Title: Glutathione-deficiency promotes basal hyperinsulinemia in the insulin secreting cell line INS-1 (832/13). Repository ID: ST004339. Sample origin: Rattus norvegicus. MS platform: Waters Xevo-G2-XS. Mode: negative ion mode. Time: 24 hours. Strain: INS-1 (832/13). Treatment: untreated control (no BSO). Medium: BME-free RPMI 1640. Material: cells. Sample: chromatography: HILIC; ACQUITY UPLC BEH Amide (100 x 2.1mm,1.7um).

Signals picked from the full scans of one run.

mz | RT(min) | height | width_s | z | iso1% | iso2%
449.121 | 6.52 | 1.5e4 | 2 | 1 | 25 | -
314.965 | 6.52 | 1.1e4 | 3 | 1 | 16 | -
286.064 | 6.52 | 7.6e3 | 2 | - | - | -
408.097 | 6.52 | 6.6e3 | 2 | - | - | -
405.124 | 6.52 | 6.0e3 | 3 | - | - | -
392.107 | 6.52 | 5.8e3 | 8 | - | - | -
406.117 | 6.53 | 1.6e4 | 3 | - | - | -
422.110 | 6.53 | 9.0e3 | 3 | 1 | 19 | -
686.838 | 6.53 | 6.2e3 | 3 | 2 | 69 | -
214.049 | 6.53 | 4.4e4 | 6 | - | - | -
290.982 | 6.53 | 1.6e4 | 2 | - | - | -
174.970 | 6.53 | 8.6e3 | 2 | - | - | -
429.014 | 6.53 | 6.4e3 | 2 | - | - | -
434.146 | 6.53 | 5.8e3 | 5 | - | - | -
275.022 | 6.54 | 7.1e4 | 2 | 1 | 8 | 2
455.097 | 6.54 | 4.6e4 | 3 | 1 | 16 | 4
435.172 | 6.54 | 1.5e4 | 4 | 1 | 19 | -
274.025 | 6.54 | 1.3e4 | 3 | - | - | -
288.036 | 6.54 | 7.2e3 | 3 | - | - | -
456.096 | 6.54 | 6.8e3 | 4 | 1 | 25 | -
478.202 | 6.55 | 3.8e4 | 3 | 1 | 21 | 4
628.811 | 6.55 | 5.8e3 | 4 | 2 | 74 | -
321.051 | 6.55 | 5.7e3 | 3 | 1 | 18 | -
376.455 | 6.56 | 4.0e4 | 4 | - | - | -
302.100 | 6.56 | 2.2e4 | 3 | 1 | 13 | -
775.193 | 6.56 | 1.3e4 | 3 | 1 | 23 | -
531.121 | 6.56 | 1.2e4 | 4 | - | - | -
257.060 | 6.56 | 9.3e3 | 4 | 1 | 23 | -
358.090 | 6.56 | 9.3e3 | 5 | - | - | -
506.209 | 6.56 | 7.3e3 | 3 | 1 | 25 | -
992.478 | 6.56 | 6.6e3 | 4 | 2 | 93 | -
78.957 | 6.57 | 1.1e4 | 5 | - | - | -
171.006 | 6.57 | 6.9e3 | 4 | - | - | -
613.139 | 6.57 | 5.5e3 | 3 | 1 | 11 | -
152.994 | 6.57 | 5.4e3 | 4 | - | - | -
550.145 | 6.59 | 6.7e3 | 3 | 1 | 23 | -
273.039 | 6.59 | 1.2e4 | 4 | - | - | -
407.167 | 6.59 | 9.7e3 | 3 | - | - | -
689.817 | 6.59 | 5.5e3 | 4 | 2 | 83 | -
502.180 | 6.60 | 6.8e3 | 3 | 1 | 24 | -
